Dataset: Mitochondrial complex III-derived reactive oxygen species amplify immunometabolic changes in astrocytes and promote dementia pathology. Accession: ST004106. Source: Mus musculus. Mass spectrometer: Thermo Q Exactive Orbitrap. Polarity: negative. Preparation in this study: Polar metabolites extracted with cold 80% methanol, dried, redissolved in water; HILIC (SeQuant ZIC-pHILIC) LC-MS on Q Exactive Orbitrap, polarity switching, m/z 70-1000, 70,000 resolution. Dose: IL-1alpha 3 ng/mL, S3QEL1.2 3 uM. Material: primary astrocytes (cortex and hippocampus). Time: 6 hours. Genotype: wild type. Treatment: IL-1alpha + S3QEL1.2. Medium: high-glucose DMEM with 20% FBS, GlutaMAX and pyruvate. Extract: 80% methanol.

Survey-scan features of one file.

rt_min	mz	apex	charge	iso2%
3.18	239.997	7.7e4	-	-
3.18	121.041	4.8e4	-	-
3.18	74.962	2.9e4	-	-
3.20	194.988	9.3e4	-	-
3.20	170.944	5.8e4	-	-
3.26	165.979	6.6e4	-	-
3.28	119.947	2.5e5	-	-
3.28	112.982	7.6e4	-	-
3.33	163.040	2.1e5	1	-
3.37	116.907	8.4e4	-	-
3.39	121.041	1.1e5	-	-
3.39	118.904	8.3e4	-	-
3.39	160.897	3.8e4	-	-
3.39	162.894	3.6e4	-	-
3.41	120.901	2.9e4	-	-
3.43	130.059	2.1e5	-	-
3.50	115.076	3.3e5	1	-
3.50	92.928	8.8e4	-	-
3.50	94.925	6.2e4	-	-
3.52	183.102	1.0e5	-	-
3.56	304.078	6.3e4	-	-
3.58	277.059	2.6e5	-	-
3.58	159.015	3.4e4	-	-
3.61	279.056	8.9e4	1	-
3.61	156.965	4.1e4	-	-
3.65	241.083	1.9e5	1	-
3.65	301.104	1.1e5	1	-
3.65	182.988	4.6e4	-	-
3.65	278.063	3.2e4	-	-
3.67	165.078	6.2e4	-	-
3.69	222.937	5.3e4	-	-
3.72	100.946	3.5e5	-	-
3.74	149.061	1.4e5	-	-
3.83	188.986	2.6e5	1	5
3.85	105.019	7.7e4	-	-
3.98	121.944	8.7e4	-	-
4.00	159.066	1.4e5	1	-
4.00	236.093	7.5e4	-	-
4.14	206.082	1.7e5	1	-
4.14	202.108	1.5e5	-	-
4.16	131.071	1.4e5	-	-
4.16	105.019	7.6e4	-	-
4.18	150.056	1.4e5	-	-
4.20	204.043	1.4e5	1	37
4.20	147.012	8.7e4	-	-
4.29	165.056	1.3e5	-	-
4.31	122.025	3.5e5	-	-
4.31	169.087	8.6e4	-	-
4.31	105.019	7.8e4	-	-
4.33	217.108	5.6e4	-	-
4.35	414.235	3.9e4	-	-
4.37	432.989	7.1e4	-	-
4.37	142.025	3.0e4	-	-
4.37	229.050	3.0e4	-	-
4.40	448.082	4.8e4	-	-
4.40	281.059	3.4e4	-	-
4.42	413.004	1.1e5	-	-
4.42	439.030	3.7e4	-	-
4.42	429.017	3.5e4	-	-
4.42	426.981	3.4e4	-	-
4.42	539.037	3.0e4	-	-
4.44	474.097	5.5e4	1	-
4.44	173.118	4.4e4	-	-
4.44	352.041	3.2e4	-	-
4.46	729.087	2.5e5	1	14
4.46	101.061	2.0e5	1	-
4.46	447.078	1.9e5	-	-
4.46	457.034	1.8e5	1	-
4.46	765.158	1.4e5	1	16
4.46	372.156	1.1e5	-	-
4.46	473.007	6.3e4	1	-
4.46	88.264	6.1e4	-	-
4.46	434.985	3.1e4	-	-
4.48	172.098	3.9e5	1	-
4.48	375.030	3.7e5	1	4
4.48	411.007	3.1e5	1	-
4.48	435.052	2.4e5	1	-
4.48	438.026	1.5e5	-	-
4.48	372.063	9.5e4	-	-
4.48	449.075	6.3e4	1	-
4.48	391.005	6.2e4	1	-
4.48	517.042	3.6e4	1	-
4.48	514.992	2.9e4	-	-
4.48	330.919	2.8e4	-	-
4.50	353.019	4.6e4	-	-
4.50	495.060	4.0e4	-	-
4.50	751.068	3.4e4	1	-
4.57	263.044	3.8e5	-	-
4.59	122.025	3.6e5	-	-
4.59	287.088	1.2e5	-	-
4.59	167.837	3.1e4	-	-
4.61	227.067	2.5e5	1	-
4.61	265.041	1.2e5	-	-
4.61	290.063	1.0e5	-	-
4.63	264.047	4.1e4	-	-
4.72	255.992	5.2e4	-	-
4.81	464.301	5.0e4	1	-
4.83	158.082	3.3e5	1	-
4.88	286.974	3.1e4	-	-
4.90	204.970	7.2e4	-	-
4.90	220.065	6.5e4	-	-
4.92	116.972	2.5e5	-	-
4.92	185.045	3.1e4	-	-
4.94	131.071	1.2e5	-	-
4.94	128.018	5.2e4	-	-
4.97	122.025	3.4e5	-	-
5.03	122.025	3.4e5	-	-
5.03	169.992	3.8e4	-	-
5.08	126.002	2.8e4	-	-
5.10	242.013	3.8e4	-	-
5.12	188.093	8.5e4	-	-
5.15	149.028	5.5e4	-	-
5.19	190.054	4.0e5	-	-
5.21	249.063	1.7e5	1	-
5.23	122.033	4.5e4	-	-
5.26	263.028	9.8e4	-	-
5.26	134.061	9.4e4	-	-
5.26	236.009	8.2e4	-	-
5.26	282.036	3.0e4	-	-
5.26	238.006	2.9e4	-	-
5.28	200.033	6.3e4	-	-
5.28	118.041	4.3e4	-	-
5.28	132.057	4.2e4	-	-
5.30	122.025	3.6e5	-	-
5.30	260.054	9.1e4	-	-
5.35	158.910	5.7e4	-	-
5.37	135.020	7.9e4	-	-
5.44	188.035	1.2e5	-	-
5.46	118.969	9.0e4	-	-
5.46	174.023	5.9e4	-	-
5.46	280.091	2.9e4	-	-
5.48	122.025	3.8e5	-	-
5.53	246.981	1.1e5	-	-
5.59	234.080	2.1e5	1	-
5.59	188.072	2.9e4	-	-
5.61	194.046	8.9e4	-	-
5.61	208.119	3.8e4	-	-
5.61	105.046	3.8e4	-	-
5.61	220.944	3.1e4	-	-
5.64	91.030	8.1e4	-	-
5.66	268.140	3.9e4	-	-
5.66	121.041	3.4e4	-	-
5.68	92.025	8.2e4	-	-
5.68	209.949	2.9e4	-	-
5.70	146.028	7.7e4	-	-
5.70	186.113	6.9e4	-	-
5.72	202.051	2.4e5	1	-
5.72	113.049	3.9e4	-	-
5.75	328.151	6.5e4	-	-
5.77	122.025	3.9e5	-	-
5.77	144.066	1.7e5	-	-
5.77	176.039	9.4e4	-	-
5.77	199.097	3.6e4	-	-
5.77	120.057	3.2e4	-	-
5.81	181.009	2.5e5	-	-
5.81	195.114	6.5e4	-	-
5.83	232.975	6.9e4	-	-
5.83	122.036	3.0e4	-	-
5.88	147.066	2.0e5	1	-
5.90	208.065	5.7e4	-	-
5.92	340.987	3.9e4	-	-
5.94	141.023	3.3e4	-	-
5.99	328.984	3.9e4	-	-
5.99	381.005	3.5e4	-	-
6.01	325.065	4.4e4	-	-
6.01	116.025	3.0e4	-	-
6.01	136.051	2.8e4	-	-
6.01	387.026	2.8e4	-	-
6.03	122.025	4.0e5	-	-
6.03	106.041	2.8e5	-	-
6.03	110.036	3.8e4	-	-
6.03	130.041	3.0e4	-	-
6.06	279.039	2.3e5	1	38
6.06	303.083	8.0e4	-	-
6.06	263.012	6.9e4	-	-
6.06	258.984	5.3e4	-	-
6.06	282.957	3.9e4	-	-
6.08	165.067	3.0e4	-	-
6.10	143.991	2.1e5	-	-
6.10	306.058	1.5e5	-	-
6.10	204.000	7.8e4	-	-
6.10	286.003	4.7e4	-	-
6.10	82.041	4.5e4	-	-
6.10	101.981	4.1e4	-	-
6.10	368.006	2.9e4	-	-
6.12	177.023	2.5e5	1	-
6.12	195.087	8.1e4	-	-
6.14	144.103	8.1e4	-	-
6.14	212.002	4.6e4	-	-
6.17	245.078	2.0e5	1	-
6.17	225.098	1.2e5	-	-
6.17	281.054	8.7e4	-	-
6.17	138.056	4.7e4	-	-
6.17	308.073	3.3e4	-	-
6.17	193.062	2.8e4	-	-
6.17	283.051	2.8e4	-	-
6.19	165.077	2.7e5	1	-
6.19	305.023	8.4e4	-	-
6.19	305.099	5.9e4	-	-
6.19	345.015	3.4e4	-	-
